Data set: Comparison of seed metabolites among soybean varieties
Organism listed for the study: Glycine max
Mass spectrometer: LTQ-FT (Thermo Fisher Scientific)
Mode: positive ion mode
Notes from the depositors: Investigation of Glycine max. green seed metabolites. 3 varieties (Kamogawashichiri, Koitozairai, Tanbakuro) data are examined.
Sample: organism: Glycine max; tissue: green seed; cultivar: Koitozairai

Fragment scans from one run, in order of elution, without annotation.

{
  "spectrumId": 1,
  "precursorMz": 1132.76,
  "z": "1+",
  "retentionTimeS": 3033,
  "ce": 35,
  "m_z": [665.41,892.43,1043.48,1101.50,1102.59],
  "I": [3,2,4,100,2]
}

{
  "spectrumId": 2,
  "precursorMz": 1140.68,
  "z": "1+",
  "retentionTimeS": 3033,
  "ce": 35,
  "m_z": [1010.59,1053.62,1081.64,1082.69,1083.69,1084.77,1111.69,1121.72,1122.75,1123.73],
  "I": [5,4,100,56,21,6,3,36,21,10]
}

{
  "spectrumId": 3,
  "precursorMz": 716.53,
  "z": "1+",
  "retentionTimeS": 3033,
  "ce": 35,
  "m_z": [573.42,574.91,575.53,576.47,599.60,696.50],
  "I": [15,18,100,40,3,2]
}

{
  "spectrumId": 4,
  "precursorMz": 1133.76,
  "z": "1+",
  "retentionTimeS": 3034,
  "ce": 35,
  "m_z": [665.40,1043.55,1101.49,1102.52],
  "I": [2,3,100,60]
}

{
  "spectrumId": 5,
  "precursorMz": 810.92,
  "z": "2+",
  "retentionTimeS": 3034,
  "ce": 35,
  "m_z": [666.10,679.83,680.62,722.73,736.67,737.62,788.60,1164.60,1165.62,1221.67],
  "I": [17,40,32,17,100,19,19,25,17,14]
}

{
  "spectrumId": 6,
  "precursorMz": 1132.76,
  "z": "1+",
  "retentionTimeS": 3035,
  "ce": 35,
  "m_z": [665.22,1043.55,1101.46],
  "I": [3,5,100]
}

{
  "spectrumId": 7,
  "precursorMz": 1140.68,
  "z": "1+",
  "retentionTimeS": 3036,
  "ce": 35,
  "m_z": [1010.56,1011.64,1081.65,1082.67,1083.63,1084.63,1111.65,1121.72,1122.75,1123.74],
  "I": [5,3,100,55,22,6,3,39,22,9]
}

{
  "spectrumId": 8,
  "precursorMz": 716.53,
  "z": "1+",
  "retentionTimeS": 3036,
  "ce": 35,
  "m_z": [573.47,574.82,575.56,576.52,697.04,698.35],
  "I": [19,14,100,44,3,2]
}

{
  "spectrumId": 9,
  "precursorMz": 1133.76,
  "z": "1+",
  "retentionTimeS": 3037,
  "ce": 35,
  "m_z": [1043.59,1044.47,1101.48,1102.58],
  "I": [3,3,100,49]
}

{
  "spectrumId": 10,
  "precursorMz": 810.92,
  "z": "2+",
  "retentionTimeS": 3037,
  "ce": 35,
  "m_z": [665.96,680.08,680.92,722.80,736.65,737.52,788.19,1065.66,1164.64,1165.77],
  "I": [13,50,11,16,100,16,17,10,17,10]
}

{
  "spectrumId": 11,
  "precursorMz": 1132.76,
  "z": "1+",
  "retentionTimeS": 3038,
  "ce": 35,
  "m_z": [892.40,1043.56,1083.71,1101.49],
  "I": [2,5,3,100]
}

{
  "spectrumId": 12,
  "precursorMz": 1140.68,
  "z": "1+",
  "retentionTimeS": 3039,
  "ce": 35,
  "m_z": [1010.58,1011.60,1081.68,1082.69,1083.66,1084.61,1111.68,1121.67,1122.69,1123.72],
  "I": [5,3,100,56,20,7,4,33,20,11]
}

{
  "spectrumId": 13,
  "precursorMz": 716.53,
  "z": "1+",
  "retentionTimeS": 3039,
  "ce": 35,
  "m_z": [573.46,575.46,576.51],
  "I": [16,100,39]
}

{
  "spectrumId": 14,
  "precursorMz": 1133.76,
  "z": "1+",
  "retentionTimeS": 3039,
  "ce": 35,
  "m_z": [665.33,1043.49,1044.54,1101.46,1102.51],
  "I": [2,3,3,100,53]
}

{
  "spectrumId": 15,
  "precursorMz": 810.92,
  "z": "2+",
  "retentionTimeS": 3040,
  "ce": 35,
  "m_z": [665.89,666.64,679.81,680.54,722.57,736.59,737.61,788.14,1164.67,1165.65],
  "I": [11,9,32,38,9,100,14,18,21,8]
}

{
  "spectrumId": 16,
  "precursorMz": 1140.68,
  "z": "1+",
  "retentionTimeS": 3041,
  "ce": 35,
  "m_z": [1010.47,1081.63,1082.64,1083.70,1084.75,1111.54,1121.71,1122.69,1123.75,1124.67],
  "I": [4,100,52,20,6,3,37,20,8,3]
}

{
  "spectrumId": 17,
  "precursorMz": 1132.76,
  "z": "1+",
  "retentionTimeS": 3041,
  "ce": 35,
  "m_z": [665.54,1043.57,1101.44,1102.44],
  "I": [3,4,100,3]
}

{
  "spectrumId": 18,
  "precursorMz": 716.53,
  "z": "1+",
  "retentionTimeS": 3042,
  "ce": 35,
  "m_z": [573.48,575.43,576.51],
  "I": [15,100,32]
}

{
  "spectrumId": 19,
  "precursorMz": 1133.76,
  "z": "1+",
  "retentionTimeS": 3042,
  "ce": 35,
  "m_z": [1043.39,1101.44,1102.49],
  "I": [2,100,49]
}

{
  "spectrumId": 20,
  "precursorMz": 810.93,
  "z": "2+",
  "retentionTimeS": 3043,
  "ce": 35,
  "m_z": [666.14,680.14,681.01,722.59,736.63,737.60,788.11,1065.44,1164.59,1165.57],
  "I": [19,59,16,15,100,21,14,7,22,12]
}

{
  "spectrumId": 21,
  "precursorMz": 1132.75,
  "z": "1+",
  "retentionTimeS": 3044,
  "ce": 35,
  "m_z": [665.38,892.46,1043.55,1083.52,1101.44],
  "I": [3,2,4,2,100]
}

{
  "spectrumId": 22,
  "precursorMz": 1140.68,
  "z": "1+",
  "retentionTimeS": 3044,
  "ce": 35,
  "m_z": [1010.56,1011.63,1081.67,1082.66,1083.72,1084.64,1111.73,1121.75,1122.66,1123.66],
  "I": [4,4,100,63,24,5,4,41,19,10]
}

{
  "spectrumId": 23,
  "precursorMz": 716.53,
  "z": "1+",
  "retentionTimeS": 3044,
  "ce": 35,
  "m_z": [573.40,574.82,575.56,576.64,697.20],
  "I": [14,15,100,41,2]
}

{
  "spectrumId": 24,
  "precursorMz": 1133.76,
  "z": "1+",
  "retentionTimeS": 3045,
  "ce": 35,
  "m_z": [665.37,1101.49,1102.54],
  "I": [3,100,44]
}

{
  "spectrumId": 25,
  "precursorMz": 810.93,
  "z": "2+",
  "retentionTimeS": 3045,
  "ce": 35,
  "m_z": [665.90,679.92,680.57,722.37,723.17,736.37,737.01,737.62,788.18,1164.64],
  "I": [21,87,48,21,23,100,94,40,31,41]
}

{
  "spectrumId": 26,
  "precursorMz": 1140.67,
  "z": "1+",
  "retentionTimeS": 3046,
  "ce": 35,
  "m_z": [1010.72,1011.65,1053.68,1081.70,1082.69,1083.68,1084.72,1121.71,1122.71,1123.76],
  "I": [5,3,4,100,59,25,7,43,25,8]
}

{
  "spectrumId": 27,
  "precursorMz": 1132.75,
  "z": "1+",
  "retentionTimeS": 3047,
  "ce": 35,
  "m_z": [665.36,1043.42,1101.46,1102.64],
  "I": [2,5,100,3]
}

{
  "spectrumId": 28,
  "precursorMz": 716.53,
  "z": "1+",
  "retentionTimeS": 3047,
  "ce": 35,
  "m_z": [573.40,575.46,576.53,697.40],
  "I": [15,100,35,3]
}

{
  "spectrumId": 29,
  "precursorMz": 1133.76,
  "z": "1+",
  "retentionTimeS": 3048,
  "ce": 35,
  "m_z": [1043.49,1101.50,1102.53],
  "I": [3,100,45]
}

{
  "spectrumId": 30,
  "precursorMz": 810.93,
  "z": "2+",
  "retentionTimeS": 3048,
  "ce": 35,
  "m_z": [666.12,680.15,681.01,722.68,736.68,737.56,787.84,793.37,1164.61,1165.68],
  "I": [16,63,10,14,100,21,12,12,15,10]
}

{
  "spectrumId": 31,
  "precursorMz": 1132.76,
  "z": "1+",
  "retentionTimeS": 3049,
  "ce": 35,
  "m_z": [665.34,1043.43,1101.48],
  "I": [4,5,100]
}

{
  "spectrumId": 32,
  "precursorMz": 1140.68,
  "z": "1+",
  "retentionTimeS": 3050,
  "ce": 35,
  "m_z": [1010.60,1011.65,1053.61,1081.66,1082.68,1083.60,1084.65,1121.68,1122.75,1123.73],
  "I": [7,3,3,100,56,20,8,41,24,11]
}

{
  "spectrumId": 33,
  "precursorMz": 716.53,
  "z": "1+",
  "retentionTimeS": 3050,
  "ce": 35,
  "m_z": [573.39,574.41,575.54,576.52,697.59],
  "I": [15,4,100,38,2]
}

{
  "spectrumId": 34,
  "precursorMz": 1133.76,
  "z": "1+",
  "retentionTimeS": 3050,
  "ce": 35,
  "m_z": [1044.58,1101.53,1102.50],
  "I": [2,100,47]
}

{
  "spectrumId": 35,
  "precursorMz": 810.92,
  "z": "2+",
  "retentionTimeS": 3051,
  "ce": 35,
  "m_z": [665.89,666.64,680.13,681.12,722.70,736.73,737.50,788.24,1164.59,1165.64],
  "I": [16,11,70,12,20,100,16,19,19,12]
}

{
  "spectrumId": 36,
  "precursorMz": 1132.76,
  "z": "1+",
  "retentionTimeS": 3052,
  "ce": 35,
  "m_z": [665.39,1043.53,1101.48,1102.55],
  "I": [2,4,100,2]
}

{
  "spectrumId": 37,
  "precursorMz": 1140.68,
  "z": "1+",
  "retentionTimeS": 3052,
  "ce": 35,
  "m_z": [1010.61,1011.59,1053.56,1081.66,1082.65,1083.67,1084.67,1121.73,1122.73,1123.72],
  "I": [3,3,3,100,56,22,6,33,23,9]
}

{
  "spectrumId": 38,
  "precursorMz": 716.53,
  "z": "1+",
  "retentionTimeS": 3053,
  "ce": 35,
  "m_z": [573.44,574.93,575.55,576.61,697.40],
  "I": [14,14,100,42,2]
}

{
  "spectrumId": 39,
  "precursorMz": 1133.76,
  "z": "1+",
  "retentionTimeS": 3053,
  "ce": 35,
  "m_z": [665.39,1043.33,1100.92,1101.54,1102.52],
  "I": [2,2,4,100,46]
}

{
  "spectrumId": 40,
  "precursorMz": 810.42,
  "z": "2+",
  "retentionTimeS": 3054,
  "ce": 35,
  "m_z": [665.97,679.81,680.58,722.66,736.66,737.59,787.90,788.71,1164.61,1165.65],
  "I": [11,31,32,19,100,22,11,12,24,10]
}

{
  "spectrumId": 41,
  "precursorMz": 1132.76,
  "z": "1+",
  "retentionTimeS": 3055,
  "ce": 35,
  "m_z": [665.41,1043.45,1083.65,1101.48],
  "I": [4,4,3,100]
}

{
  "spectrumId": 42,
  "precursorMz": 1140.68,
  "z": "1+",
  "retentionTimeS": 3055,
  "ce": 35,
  "m_z": [1010.68,1053.72,1081.70,1082.71,1083.66,1084.64,1121.69,1122.63,1123.65,1124.79],
  "I": [4,3,100,55,26,6,36,25,11,3]
}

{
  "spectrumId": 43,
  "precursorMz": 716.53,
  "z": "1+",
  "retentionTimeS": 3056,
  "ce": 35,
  "m_z": [573.47,574.98,575.58,576.53,697.50],
  "I": [21,34,100,46,2]
}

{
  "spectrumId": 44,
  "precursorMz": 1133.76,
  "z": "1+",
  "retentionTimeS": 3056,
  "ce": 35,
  "m_z": [665.36,1043.88,1044.50,1101.47,1102.49],
  "I": [2,2,2,100,53]
}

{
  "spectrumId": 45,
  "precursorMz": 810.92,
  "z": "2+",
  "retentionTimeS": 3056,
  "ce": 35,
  "m_z": [666.07,680.08,722.69,736.66,737.58,788.16,793.63,1065.56,1164.60,1165.70],
  "I": [11,53,15,100,15,13,8,9,20,13]
}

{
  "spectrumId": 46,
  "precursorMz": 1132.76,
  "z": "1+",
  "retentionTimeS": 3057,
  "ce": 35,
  "m_z": [665.37,1043.52,1083.61,1101.51],
  "I": [2,3,2,100]
}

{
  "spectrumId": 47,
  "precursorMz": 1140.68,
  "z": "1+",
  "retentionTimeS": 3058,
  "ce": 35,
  "m_z": [1010.66,1053.63,1081.67,1082.73,1083.67,1084.64,1111.58,1121.72,1122.72,1123.73],
  "I": [3,3,100,59,22,6,3,34,22,9]
}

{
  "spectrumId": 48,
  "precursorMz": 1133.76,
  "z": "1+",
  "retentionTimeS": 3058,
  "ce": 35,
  "m_z": [665.42,1043.53,1101.53,1102.53],
  "I": [3,2,100,51]
}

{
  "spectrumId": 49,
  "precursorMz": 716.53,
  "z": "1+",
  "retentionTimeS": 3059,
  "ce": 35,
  "m_z": [573.64,575.52,576.59,697.03],
  "I": [14,100,34,2]
}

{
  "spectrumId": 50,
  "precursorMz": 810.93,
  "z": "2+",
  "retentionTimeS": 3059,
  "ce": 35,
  "m_z": [666.24,679.86,680.53,736.37,737.07,788.17,793.55,1065.53,1164.62,1165.64],
  "I": [29,63,50,87,100,31,18,18,28,20]
}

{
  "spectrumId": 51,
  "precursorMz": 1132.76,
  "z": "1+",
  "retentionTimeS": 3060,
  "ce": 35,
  "m_z": [665.39,1043.52,1083.62,1101.48],
  "I": [4,4,2,100]
}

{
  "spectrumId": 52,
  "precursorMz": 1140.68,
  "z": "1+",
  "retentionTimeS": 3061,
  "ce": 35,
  "m_z": [1010.67,1053.75,1081.69,1082.70,1083.66,1084.71,1121.65,1122.67,1123.66,1124.59],
  "I": [4,5,100,56,25,5,39,25,10,3]
}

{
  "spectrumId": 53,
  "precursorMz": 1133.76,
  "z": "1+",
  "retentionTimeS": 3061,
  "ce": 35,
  "m_z": [1043.45,1101.47,1102.51],
  "I": [3,100,39]
}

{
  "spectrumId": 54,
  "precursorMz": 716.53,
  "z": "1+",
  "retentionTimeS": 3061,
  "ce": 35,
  "m_z": [573.48,574.94,575.59,576.55,697.25],
  "I": [19,32,100,37,2]
}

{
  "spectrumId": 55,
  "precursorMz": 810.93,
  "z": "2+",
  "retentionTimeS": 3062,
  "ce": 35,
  "m_z": [665.87,666.49,680.09,681.04,722.82,736.65,737.60,788.15,1164.63,1165.58],
  "I": [12,13,64,13,26,100,22,19,16,15]
}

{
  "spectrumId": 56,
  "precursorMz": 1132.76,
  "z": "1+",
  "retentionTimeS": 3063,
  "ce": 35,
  "m_z": [665.45,1043.47,1083.58,1101.46,1102.69],
  "I": [2,5,3,100,3]
}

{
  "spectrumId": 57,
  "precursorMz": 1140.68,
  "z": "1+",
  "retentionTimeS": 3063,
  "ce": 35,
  "m_z": [1010.55,1053.73,1081.64,1082.74,1083.69,1084.61,1111.66,1121.73,1122.72,1123.69],
  "I": [4,5,100,59,22,6,3,40,22,9]
}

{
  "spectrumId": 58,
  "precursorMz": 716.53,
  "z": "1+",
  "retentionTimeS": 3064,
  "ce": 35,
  "m_z": [573.49,575.44,576.59],
  "I": [13,100,34]
}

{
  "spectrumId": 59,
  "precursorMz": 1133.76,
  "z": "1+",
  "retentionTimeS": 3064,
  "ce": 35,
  "m_z": [1043.36,1101.50,1102.50],
  "I": [3,100,50]
}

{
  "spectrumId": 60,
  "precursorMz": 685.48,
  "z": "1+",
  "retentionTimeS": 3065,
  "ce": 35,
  "m_z": [317.42,355.32,573.38,574.19,587.16,631.22,667.39],
  "I": [12,3,100,6,4,4,2]
}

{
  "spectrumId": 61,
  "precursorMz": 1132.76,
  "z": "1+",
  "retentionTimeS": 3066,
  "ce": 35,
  "m_z": [665.41,1043.53,1101.46,1102.67],
  "I": [3,4,100,3]
}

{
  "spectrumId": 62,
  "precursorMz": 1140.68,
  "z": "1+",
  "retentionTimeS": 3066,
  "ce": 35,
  "m_z": [1010.60,1011.71,1053.78,1081.69,1082.68,1083.69,1084.71,1121.67,1122.73,1123.68],
  "I": [6,3,3,100,56,23,5,38,20,9]
}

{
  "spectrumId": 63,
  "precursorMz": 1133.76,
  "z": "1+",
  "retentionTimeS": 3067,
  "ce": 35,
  "m_z": [665.33,1043.63,1044.56,1101.51,1102.52],
  "I": [3,2,2,100,43]
}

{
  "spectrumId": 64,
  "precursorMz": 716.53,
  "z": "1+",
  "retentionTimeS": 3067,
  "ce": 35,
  "m_z": [573.46,575.51,576.56],
  "I": [15,100,33]
}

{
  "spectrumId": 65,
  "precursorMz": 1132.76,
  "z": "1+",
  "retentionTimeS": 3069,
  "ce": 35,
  "m_z": [665.25,1043.50,1101.45],
  "I": [3,6,100]
}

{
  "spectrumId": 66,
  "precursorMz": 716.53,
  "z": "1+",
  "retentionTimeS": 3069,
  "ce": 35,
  "m_z": [572.83,573.55,575.47,576.57],
  "I": [2,12,100,26]
}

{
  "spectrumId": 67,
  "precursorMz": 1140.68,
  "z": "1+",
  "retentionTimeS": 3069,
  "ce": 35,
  "m_z": [1010.50,1011.69,1053.65,1081.68,1082.72,1083.70,1084.73,1121.72,1122.68,1123.73],
  "I": [5,3,4,100,52,20,4,39,19,12]
}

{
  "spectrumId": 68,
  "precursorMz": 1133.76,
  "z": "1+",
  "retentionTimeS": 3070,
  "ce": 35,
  "m_z": [1043.50,1044.44,1101.48,1102.51],
  "I": [3,2,100,45]
}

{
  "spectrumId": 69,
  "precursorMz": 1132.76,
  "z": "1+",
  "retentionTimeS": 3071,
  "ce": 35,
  "m_z": [665.50,1043.46,1083.53,1101.51,1102.45],
  "I": [3,5,2,100,3]
}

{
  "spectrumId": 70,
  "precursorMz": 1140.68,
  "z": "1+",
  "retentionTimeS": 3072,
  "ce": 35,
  "m_z": [1010.59,1011.61,1081.67,1082.69,1083.67,1084.62,1111.76,1121.70,1122.66,1123.62],
  "I": [4,4,100,54,25,5,3,40,26,11]
}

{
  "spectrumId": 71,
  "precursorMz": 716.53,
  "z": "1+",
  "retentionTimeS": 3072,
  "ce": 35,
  "m_z": [573.53,574.70,575.51,576.60,697.88],
  "I": [18,12,100,33,2]
}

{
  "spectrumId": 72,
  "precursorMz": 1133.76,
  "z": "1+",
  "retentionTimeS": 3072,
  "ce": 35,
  "m_z": [1043.61,1101.53,1102.51],
  "I": [4,100,47]
}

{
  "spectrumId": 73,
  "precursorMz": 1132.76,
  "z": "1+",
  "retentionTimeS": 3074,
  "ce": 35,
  "m_z": [665.48,1043.47,1083.59,1101.49],
  "I": [3,3,3,100]
}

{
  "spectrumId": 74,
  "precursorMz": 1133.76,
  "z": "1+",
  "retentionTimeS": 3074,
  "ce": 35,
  "m_z": [665.43,1043.45,1044.49,1101.49,1102.61],
  "I": [2,4,2,100,45]
}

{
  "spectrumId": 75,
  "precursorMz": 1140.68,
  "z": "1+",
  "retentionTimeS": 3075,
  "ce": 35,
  "m_z": [1010.51,1053.69,1081.64,1082.68,1083.67,1084.65,1121.71,1122.73,1123.73,1124.72],
  "I": [5,5,100,56,20,7,37,19,8,3]
}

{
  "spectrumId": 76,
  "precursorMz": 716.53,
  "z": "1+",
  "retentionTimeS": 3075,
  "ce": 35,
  "m_z": [573.47,574.65,575.52,576.51,697.45,698.48],
  "I": [19,18,100,39,4,2]
}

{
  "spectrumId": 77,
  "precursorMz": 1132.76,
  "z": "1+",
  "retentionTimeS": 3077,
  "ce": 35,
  "m_z": [665.59,1043.46,1083.73,1101.47,1102.69],
  "I": [3,4,2,100,2]
}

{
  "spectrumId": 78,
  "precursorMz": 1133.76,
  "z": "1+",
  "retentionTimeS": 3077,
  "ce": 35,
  "m_z": [665.43,1043.33,1101.51,1102.48],
  "I": [2,3,100,39]
}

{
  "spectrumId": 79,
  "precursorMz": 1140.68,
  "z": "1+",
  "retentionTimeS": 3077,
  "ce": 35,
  "m_z": [1010.60,1011.71,1054.78,1081.60,1082.71,1083.72,1084.73,1121.68,1122.76,1123.78],
  "I": [4,3,4,100,63,25,5,41,24,9]
}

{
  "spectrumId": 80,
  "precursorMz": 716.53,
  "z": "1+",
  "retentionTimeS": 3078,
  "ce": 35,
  "m_z": [573.48,574.66,575.53,576.61,698.39],
  "I": [20,13,100,37,3]
}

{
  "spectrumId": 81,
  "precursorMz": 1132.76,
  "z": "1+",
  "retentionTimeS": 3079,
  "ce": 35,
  "m_z": [665.49,892.38,1043.37,1101.43],
  "I": [3,2,5,100]
}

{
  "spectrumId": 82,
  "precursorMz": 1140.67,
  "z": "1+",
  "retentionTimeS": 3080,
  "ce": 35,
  "m_z": [1010.58,1053.61,1081.69,1082.72,1083.68,1084.70,1121.14,1121.75,1122.71,1123.63],
  "I": [5,3,100,56,22,6,4,33,23,10]
}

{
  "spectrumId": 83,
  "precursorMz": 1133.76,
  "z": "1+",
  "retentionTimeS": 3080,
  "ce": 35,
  "m_z": [665.48,1043.48,1044.51,1100.97,1101.58,1102.52],
  "I": [2,3,2,5,100,48]
}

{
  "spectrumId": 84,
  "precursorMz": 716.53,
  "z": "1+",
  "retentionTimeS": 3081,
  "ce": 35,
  "m_z": [572.96,573.56,574.51,575.51,576.61,698.44],
  "I": [4,14,9,100,35,2]
}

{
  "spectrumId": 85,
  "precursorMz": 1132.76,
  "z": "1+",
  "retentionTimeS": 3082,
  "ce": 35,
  "m_z": [665.28,1043.47,1101.45,1102.48],
  "I": [3,3,100,2]
}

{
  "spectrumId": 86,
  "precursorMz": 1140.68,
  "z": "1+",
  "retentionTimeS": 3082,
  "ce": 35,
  "m_z": [1010.60,1053.72,1081.63,1082.69,1083.69,1084.78,1121.72,1122.67,1123.67,1124.65],
  "I": [5,3,100,57,19,5,39,21,9,3]
}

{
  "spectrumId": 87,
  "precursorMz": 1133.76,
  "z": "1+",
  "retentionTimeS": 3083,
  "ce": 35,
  "m_z": [665.39,1043.39,1044.66,1101.50,1102.52],
  "I": [3,3,2,100,43]
}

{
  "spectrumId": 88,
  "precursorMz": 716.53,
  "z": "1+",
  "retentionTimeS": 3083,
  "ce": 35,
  "m_z": [573.45,574.99,575.60,576.63],
  "I": [18,19,100,36]
}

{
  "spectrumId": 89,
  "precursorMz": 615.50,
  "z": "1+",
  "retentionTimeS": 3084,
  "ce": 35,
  "m_z": [337.42,503.49,505.44,523.49,524.55,531.60,541.44,559.41,597.52,598.59],
  "I": [15,11,9,28,8,17,17,8,100,28]
}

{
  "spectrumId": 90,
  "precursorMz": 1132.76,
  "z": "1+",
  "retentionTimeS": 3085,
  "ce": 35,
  "m_z": [665.39,1043.50,1101.50,1102.59],
  "I": [3,6,100,3]
}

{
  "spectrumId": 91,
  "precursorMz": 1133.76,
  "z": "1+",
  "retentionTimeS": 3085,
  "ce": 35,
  "m_z": [665.35,1043.38,1044.46,1101.52,1102.59],
  "I": [3,2,2,100,46]
}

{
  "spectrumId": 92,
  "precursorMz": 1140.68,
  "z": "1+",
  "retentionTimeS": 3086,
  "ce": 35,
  "m_z": [1010.65,1053.82,1081.63,1082.70,1083.71,1084.74,1121.71,1122.71,1123.68,1124.75],
  "I": [3,4,100,53,22,5,34,23,9,4]
}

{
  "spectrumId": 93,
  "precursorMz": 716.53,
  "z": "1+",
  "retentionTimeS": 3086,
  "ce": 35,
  "m_z": [573.47,575.42,576.52],
  "I": [15,100,28]
}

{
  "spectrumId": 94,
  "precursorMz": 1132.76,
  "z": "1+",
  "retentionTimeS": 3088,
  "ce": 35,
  "m_z": [665.44,1043.49,1083.59,1101.44,1102.35],
  "I": [3,4,2,100,2]
}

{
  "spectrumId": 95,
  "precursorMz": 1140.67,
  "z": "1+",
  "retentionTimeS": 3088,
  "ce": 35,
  "m_z": [1010.55,1011.60,1053.70,1081.69,1082.72,1083.68,1084.71,1121.63,1122.70,1123.79],
  "I": [6,3,3,100,59,20,6,38,19,9]
}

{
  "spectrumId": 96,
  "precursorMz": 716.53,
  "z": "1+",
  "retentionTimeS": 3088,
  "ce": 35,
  "m_z": [573.48,574.93,575.56,576.53,617.80,697.56,698.36],
  "I": [15,29,100,45,3,4,3]
}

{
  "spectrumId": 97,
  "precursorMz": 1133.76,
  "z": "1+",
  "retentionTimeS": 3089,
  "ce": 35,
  "m_z": [665.24,1043.38,1101.49,1102.50],
  "I": [2,2,100,47]
}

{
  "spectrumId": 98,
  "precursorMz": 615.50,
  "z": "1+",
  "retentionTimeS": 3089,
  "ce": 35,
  "m_z": [339.17,489.44,503.57,505.54,523.64,541.55,542.55,545.48,597.49,598.52],
  "I": [11,11,12,17,21,26,11,12,100,36]
}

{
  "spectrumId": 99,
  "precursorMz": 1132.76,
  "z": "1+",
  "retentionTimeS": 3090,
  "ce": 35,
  "m_z": [665.40,1043.39,1101.43,1102.49],
  "I": [2,3,100,3]
}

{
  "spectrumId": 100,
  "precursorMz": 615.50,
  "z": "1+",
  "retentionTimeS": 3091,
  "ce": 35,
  "m_z": [335.43,337.40,505.58,523.42,524.61,541.55,542.58,545.57,597.53,598.66],
  "I": [8,13,16,37,11,13,8,7,100,35]
}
